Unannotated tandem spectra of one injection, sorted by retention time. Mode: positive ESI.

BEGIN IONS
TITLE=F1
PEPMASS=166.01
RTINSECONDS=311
61.73 3
77.64 19
79.64 3
85.49 3
91.53 5
93.53 3
103.43 20
105.40 11
107.39 4
110.41 3
120.32 100
121.30 5
121.32 5
166.02 4
END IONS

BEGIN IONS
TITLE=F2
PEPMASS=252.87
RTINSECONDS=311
70.73 12
82.61 3
83.61 12
86.62 6
93.51 8
98.48 3
110.39 100
111.39 6
120.32 4
129.28 3
138.18 4
156.08 7
194.94 26
234.87 10
END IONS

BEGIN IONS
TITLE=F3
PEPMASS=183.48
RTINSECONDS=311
54.83 4
56.83 18
57.83 6
66.73 7
69.74 10
70.73 33
81.61 11
82.61 7
83.61 66
84.60 4
86.62 22
93.51 45
110.39 100
111.39 5
END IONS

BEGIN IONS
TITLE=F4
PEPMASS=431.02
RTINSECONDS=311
70.73 49
71.72 6
84.58 4
86.62 53
87.57 6
110.34 5
141.19 5
182.98 6
184.96 7
199.95 4
202.90 100
203.91 4
227.89 4
332.12 6
END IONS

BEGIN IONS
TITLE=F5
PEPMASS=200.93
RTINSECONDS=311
60.79 30
65.74 7
69.74 7
72.69 14
83.61 8
85.57 11
86.62 100
100.48 7
114.38 11
117.38 8
128.29 13
153.12 8
173.04 11
200.91 7
END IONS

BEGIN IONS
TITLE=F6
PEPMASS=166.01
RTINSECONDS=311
77.64 22
79.64 4
85.49 5
91.53 17
92.53 4
93.53 5
95.49 7
103.43 23
104.42 5
105.42 5
107.39 8
110.39 4
120.32 100
121.32 10
END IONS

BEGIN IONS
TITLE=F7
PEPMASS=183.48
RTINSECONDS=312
56.83 13
57.83 3
66.73 2
69.74 9
70.73 24
71.72 2
81.61 5
82.61 7
83.61 49
84.60 2
86.62 16
93.51 33
110.39 100
111.39 4
END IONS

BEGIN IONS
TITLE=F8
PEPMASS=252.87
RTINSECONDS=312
56.83 11
70.73 16
81.61 7
83.61 11
84.60 7
84.62 7
86.62 8
93.51 15
110.39 100
111.38 13
138.18 5
154.09 5
194.94 27
234.87 12
END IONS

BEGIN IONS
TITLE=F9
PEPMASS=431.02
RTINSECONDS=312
70.73 89
84.58 6
86.62 74
182.98 7
184.96 5
199.95 7
202.91 100
203.91 8
210.89 6
212.87 5
227.89 10
282.87 5
317.04 5
332.12 12
END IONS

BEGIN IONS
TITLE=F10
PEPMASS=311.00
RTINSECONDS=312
70.73 100
72.72 26
84.58 69
91.53 48
95.49 27
116.34 18
119.30 32
123.26 42
136.20 82
147.10 22
165.01 78
169.07 19
181.96 28
212.90 95
END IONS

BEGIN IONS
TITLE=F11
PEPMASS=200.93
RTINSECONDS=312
59.75 8
59.82 9
60.79 41
84.62 10
86.62 100
98.52 12
105.43 7
114.38 12
117.34 7
128.22 8
128.29 18
132.25 8
155.12 9
175.02 8
END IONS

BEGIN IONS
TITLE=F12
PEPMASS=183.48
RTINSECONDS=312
56.83 11
57.83 4
66.73 2
69.74 11
70.73 23
81.61 7
82.61 6
83.61 53
84.60 3
86.62 15
93.51 31
110.39 100
111.39 4
116.34 2
END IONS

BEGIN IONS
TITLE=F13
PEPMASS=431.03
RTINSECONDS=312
70.73 76
71.72 5
84.58 5
84.62 6
86.62 54
87.61 5
182.98 5
199.95 6
202.91 100
203.91 7
210.89 6
227.89 10
282.87 4
332.12 6
END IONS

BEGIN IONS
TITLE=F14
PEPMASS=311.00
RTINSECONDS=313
70.73 100
72.73 22
84.58 91
86.62 27
91.53 38
95.49 24
116.34 20
119.30 19
123.26 33
136.20 69
165.01 84
169.07 19
181.96 46
212.90 50
END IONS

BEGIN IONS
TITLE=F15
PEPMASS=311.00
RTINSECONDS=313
70.73 56
72.73 17
84.58 69
91.53 31
95.49 25
119.30 25
123.26 38
130.22 17
136.20 100
147.10 16
165.01 85
169.07 13
181.96 28
212.90 51
END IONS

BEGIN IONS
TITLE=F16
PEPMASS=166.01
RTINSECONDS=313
57.74 2
77.64 20
79.64 4
85.49 9
91.53 13
93.53 3
103.43 23
104.42 3
105.41 10
107.39 3
110.39 5
120.32 100
121.32 9
131.21 3
END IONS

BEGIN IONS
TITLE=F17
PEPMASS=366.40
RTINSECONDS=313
83.61 11
86.62 24
110.39 100
116.34 9
138.18 6
156.08 8
166.01 81
178.02 6
222.91 28
233.87 26
234.87 17
250.89 36
251.90 8
252.87 13
END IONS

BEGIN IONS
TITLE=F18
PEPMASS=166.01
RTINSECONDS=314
51.85 5
77.64 17
78.63 3
79.64 8
85.49 3
86.62 3
91.53 9
93.53 4
103.43 24
105.41 10
110.40 3
120.32 100
121.32 7
166.02 4
END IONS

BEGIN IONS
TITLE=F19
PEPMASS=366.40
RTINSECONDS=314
86.62 18
95.50 6
110.39 71
116.34 7
156.08 10
166.01 100
167.01 6
178.03 7
222.92 25
233.87 32
234.87 10
250.89 53
251.90 6
252.87 18
END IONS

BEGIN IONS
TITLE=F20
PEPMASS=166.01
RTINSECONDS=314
65.75 5
70.73 3
77.64 18
79.64 8
85.49 7
91.53 12
93.53 4
103.43 26
105.41 7
107.39 11
120.32 100
121.32 8
122.32 3
155.07 4
END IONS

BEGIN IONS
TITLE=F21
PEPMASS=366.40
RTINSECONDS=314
83.61 6
86.62 17
93.51 5
110.39 68
138.18 7
166.01 100
167.01 6
178.03 6
222.92 31
233.87 26
234.87 14
250.89 54
251.90 6
252.87 15
END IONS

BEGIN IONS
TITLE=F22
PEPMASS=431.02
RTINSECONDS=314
69.74 5
70.73 65
71.72 5
84.58 6
86.62 55
87.61 5
110.34 5
182.98 5
184.96 5
199.95 5
202.91 100
203.91 6
227.89 9
282.88 6
END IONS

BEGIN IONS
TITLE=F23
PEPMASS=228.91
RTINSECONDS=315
55.85 4
56.83 6
60.79 4
70.73 100
71.72 7
72.73 10
84.58 4
84.62 6
86.62 24
115.37 11
130.25 5
148.17 5
180.98 4
182.98 5
END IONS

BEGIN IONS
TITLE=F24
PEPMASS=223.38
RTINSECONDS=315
56.83 14
61.75 10
67.74 6
70.73 20
72.73 18
82.62 12
83.61 6
84.62 100
85.62 6
86.62 11
95.50 7
110.39 11
111.40 11
129.28 30
END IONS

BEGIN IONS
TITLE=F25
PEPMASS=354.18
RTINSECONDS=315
55.81 13
56.83 11
74.63 52
84.58 44
84.62 16
86.62 12
122.24 57
129.28 16
130.22 100
131.21 16
176.93 48
207.80 18
224.79 10
242.78 10
END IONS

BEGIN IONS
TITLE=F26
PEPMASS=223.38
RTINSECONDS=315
55.84 5
56.83 18
61.75 4
70.73 32
72.73 6
79.60 3
82.62 9
84.62 100
86.62 6
95.50 3
101.50 5
110.39 16
129.28 7
220.89 3
END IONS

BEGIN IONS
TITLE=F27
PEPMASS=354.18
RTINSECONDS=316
55.81 22
74.63 38
84.58 69
84.62 20
86.62 6
102.44 8
109.40 6
122.24 100
129.28 8
130.22 74
131.21 6
176.93 63
207.80 19
224.79 7
END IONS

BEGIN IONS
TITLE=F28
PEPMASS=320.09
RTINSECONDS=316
60.79 17
69.74 8
70.73 7
72.73 8
74.69 10
84.58 6
84.62 27
86.62 72
120.31 7
128.29 9
130.22 5
136.20 13
173.04 100
174.04 7
END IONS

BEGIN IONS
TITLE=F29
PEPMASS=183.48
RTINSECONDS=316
54.83 2
56.83 13
57.83 3
66.73 2
69.74 11
70.73 23
81.61 8
82.61 8
83.61 55
84.60 2
86.62 16
93.51 35
110.39 100
111.39 6
END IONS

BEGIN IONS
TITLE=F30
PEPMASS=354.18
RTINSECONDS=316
56.83 11
70.73 14
74.63 48
79.55 10
84.58 61
85.57 17
110.39 16
122.24 100
129.28 13
130.22 79
131.21 10
176.93 53
207.80 30
224.79 18
END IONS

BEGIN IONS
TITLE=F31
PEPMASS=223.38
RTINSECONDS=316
53.81 3
56.83 15
61.75 14
70.73 19
84.58 3
84.62 100
85.61 5
86.62 4
101.50 3
110.39 5
116.34 6
118.33 2
129.28 6
150.14 3
END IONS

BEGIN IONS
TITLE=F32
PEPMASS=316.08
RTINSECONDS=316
55.84 15
70.73 100
72.73 18
84.58 12
84.62 18
86.62 50
102.44 15
110.39 17
129.28 16
135.16 10
152.08 21
157.13 6
177.95 6
216.89 43
END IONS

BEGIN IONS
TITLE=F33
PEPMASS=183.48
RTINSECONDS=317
56.83 11
57.83 3
66.73 2
69.74 9
70.73 23
81.61 8
82.61 6
83.61 57
84.60 3
86.62 16
93.51 35
95.50 2
110.39 100
111.39 6
END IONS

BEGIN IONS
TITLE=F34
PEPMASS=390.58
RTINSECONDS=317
56.83 13
70.73 6
84.58 64
86.62 100
102.44 41
130.22 11
148.11 67
170.05 6
196.95 51
214.91 90
224.88 6
242.88 9
258.84 8
260.89 9
END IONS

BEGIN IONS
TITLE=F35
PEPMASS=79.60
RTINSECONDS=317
46.85 1
47.85 7
49.81 6
61.75 14
62.75 6
63.71 4
64.71 100
65.68 2
79.60 38
79.64 1
END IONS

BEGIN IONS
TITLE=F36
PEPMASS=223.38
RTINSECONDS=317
55.85 4
56.83 15
61.75 10
68.73 4
70.73 16
82.62 7
84.58 6
84.62 100
85.61 6
89.54 4
95.50 3
116.34 4
129.28 6
132.20 3
END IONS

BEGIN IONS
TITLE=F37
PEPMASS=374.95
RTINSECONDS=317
70.73 22
84.58 31
84.62 22
86.62 100
102.44 15
112.38 9
129.28 31
130.25 12
147.17 14
167.03 7
180.98 13
202.91 8
230.85 14
257.89 8
END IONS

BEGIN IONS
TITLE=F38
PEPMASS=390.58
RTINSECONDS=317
56.83 6
84.58 51
86.62 100
102.44 47
130.22 13
148.11 81
149.11 7
196.95 66
214.91 98
215.91 10
224.88 12
242.88 11
258.84 6
260.89 13
END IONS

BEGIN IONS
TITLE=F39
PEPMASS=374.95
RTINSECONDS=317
56.83 7
70.73 29
74.69 9
84.58 75
84.62 41
86.62 100
87.61 6
102.44 21
129.28 27
147.17 8
180.98 15
202.90 13
230.85 12
257.89 11
END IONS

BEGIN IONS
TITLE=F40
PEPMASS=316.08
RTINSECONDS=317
55.84 11
56.83 7
70.73 100
72.73 42
84.58 8
84.62 9
86.62 30
102.44 10
129.28 6
135.16 6
152.08 13
198.92 7
200.93 9
216.89 45
END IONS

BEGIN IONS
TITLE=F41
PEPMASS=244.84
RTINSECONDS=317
69.74 5
70.73 43
84.58 10
84.62 12
85.61 3
86.62 8
98.48 3
114.35 3
125.28 22
129.28 3
153.12 4
180.98 100
181.98 12
182.98 4
END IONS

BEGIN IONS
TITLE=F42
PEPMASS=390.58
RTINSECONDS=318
56.83 6
84.58 48
86.62 100
87.61 7
102.44 47
130.22 12
148.11 67
196.95 56
214.91 99
215.91 8
224.88 8
242.88 13
258.84 12
260.89 15
END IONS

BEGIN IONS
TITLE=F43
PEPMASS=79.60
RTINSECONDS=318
47.12 1
47.85 10
49.81 3
50.53 1
61.71 2
61.75 17
62.75 10
63.71 13
64.71 100
65.15 2
79.58 3
79.60 51
END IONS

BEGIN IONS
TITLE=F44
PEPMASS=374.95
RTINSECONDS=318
56.83 17
70.73 41
74.69 13
84.58 26
84.62 37
86.62 100
102.44 11
129.28 15
130.25 12
147.17 11
180.98 10
202.91 17
212.87 7
230.85 14
END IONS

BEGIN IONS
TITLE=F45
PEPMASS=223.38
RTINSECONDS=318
56.83 12
61.75 12
62.75 3
70.73 23
74.69 3
77.64 2
84.62 100
85.61 3
95.50 3
104.42 2
116.34 5
120.32 6
121.32 2
129.28 12
END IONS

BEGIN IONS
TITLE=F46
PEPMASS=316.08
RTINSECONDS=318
55.84 16
60.79 7
70.73 100
72.73 57
84.58 11
84.62 17
86.62 51
97.46 8
110.39 10
124.25 7
135.16 10
152.08 23
157.13 9
216.89 51
END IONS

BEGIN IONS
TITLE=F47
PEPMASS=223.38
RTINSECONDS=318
56.83 12
61.75 18
70.73 28
74.69 3
82.62 6
84.62 100
85.61 6
86.62 6
101.50 4
103.43 8
110.39 8
116.34 5
120.32 25
129.28 14
END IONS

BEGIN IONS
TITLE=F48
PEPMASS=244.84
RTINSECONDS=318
56.83 5
67.74 5
70.69 3
70.73 32
82.62 8
84.58 5
84.62 9
86.62 8
98.48 4
125.28 14
130.25 4
153.12 3
180.98 100
181.98 9
END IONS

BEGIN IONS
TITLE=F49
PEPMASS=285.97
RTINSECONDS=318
55.85 6
70.73 68
72.73 43
84.58 14
84.62 19
86.62 9
110.39 7
116.34 100
136.19 15
143.20 25
171.04 8
183.02 6
186.96 24
214.91 8
END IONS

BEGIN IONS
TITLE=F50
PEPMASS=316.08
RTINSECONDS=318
70.73 100
72.72 38
84.58 12
84.62 11
86.62 46
97.46 8
110.39 9
129.28 9
135.16 14
152.08 22
157.13 9
169.07 8
185.03 9
216.89 54
END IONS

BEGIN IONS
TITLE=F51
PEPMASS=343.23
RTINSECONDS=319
69.74 6
70.73 100
72.73 8
84.58 13
84.62 6
86.62 25
118.34 5
127.28 13
155.09 8
173.04 6
180.98 15
208.88 10
214.91 13
229.86 46
END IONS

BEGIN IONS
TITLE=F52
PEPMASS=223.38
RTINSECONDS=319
54.83 5
56.83 7
61.75 8
70.73 23
77.64 11
82.62 4
84.62 100
85.61 7
86.62 4
91.53 4
103.43 8
110.39 6
120.32 29
129.28 12
END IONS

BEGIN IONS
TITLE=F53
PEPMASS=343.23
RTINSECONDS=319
69.74 6
70.73 100
72.73 14
84.58 11
86.62 21
102.44 5
118.34 8
155.09 6
180.98 15
208.88 12
212.87 7
214.91 13
229.87 47
230.87 6
END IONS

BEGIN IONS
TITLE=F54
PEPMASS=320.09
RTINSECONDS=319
60.79 26
69.74 12
70.73 7
72.72 7
84.58 5
84.62 8
86.62 98
87.61 8
102.44 5
120.31 6
128.29 6
173.04 100
174.04 6
200.93 7
END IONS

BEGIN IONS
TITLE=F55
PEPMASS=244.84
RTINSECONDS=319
56.83 2
70.69 2
70.73 16
84.58 5
84.62 5
86.62 11
98.48 1
125.28 13
129.28 2
130.25 1
147.17 1
153.12 4
180.98 100
181.98 8
END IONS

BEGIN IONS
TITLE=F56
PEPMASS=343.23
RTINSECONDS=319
70.73 100
72.73 17
84.58 17
84.62 5
86.62 26
110.39 6
118.34 4
127.28 7
133.21 3
155.09 7
180.98 16
208.88 11
214.91 6
229.86 32
END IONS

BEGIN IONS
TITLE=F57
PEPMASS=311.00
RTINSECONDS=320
70.73 44
84.58 60
91.53 27
119.30 16
123.26 18
130.22 27
136.20 99
147.10 10
165.01 100
166.01 10
169.07 16
181.96 57
201.89 12
212.90 52
END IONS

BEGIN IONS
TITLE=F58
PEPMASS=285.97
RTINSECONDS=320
55.84 9
70.73 77
71.72 13
72.73 95
84.62 29
86.62 21
112.35 7
116.34 100
129.28 6
136.19 5
143.20 29
171.04 7
186.96 19
187.96 7
END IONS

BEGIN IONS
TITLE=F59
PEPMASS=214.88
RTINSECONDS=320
56.83 15
70.73 34
72.72 22
84.62 9
85.57 25
95.50 10
99.50 17
113.33 11
116.34 12
125.28 53
127.28 100
155.09 16
168.99 41
196.91 24
END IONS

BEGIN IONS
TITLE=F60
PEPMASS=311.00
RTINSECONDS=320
70.73 44
72.73 11
84.58 53
91.53 20
95.49 17
119.30 16
123.26 29
130.22 23
136.20 93
165.01 100
169.07 14
181.96 54
201.89 12
212.90 39
END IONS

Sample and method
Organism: Pseudomonas aeruginosa
Instrument: timsTOF Pro
Medium: LB medium
Method: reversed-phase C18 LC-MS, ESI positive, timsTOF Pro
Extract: methanol
Time: grown to OD600 about 2
Strain: isolate MHH16050
Material: bacterial cell pellet
Project: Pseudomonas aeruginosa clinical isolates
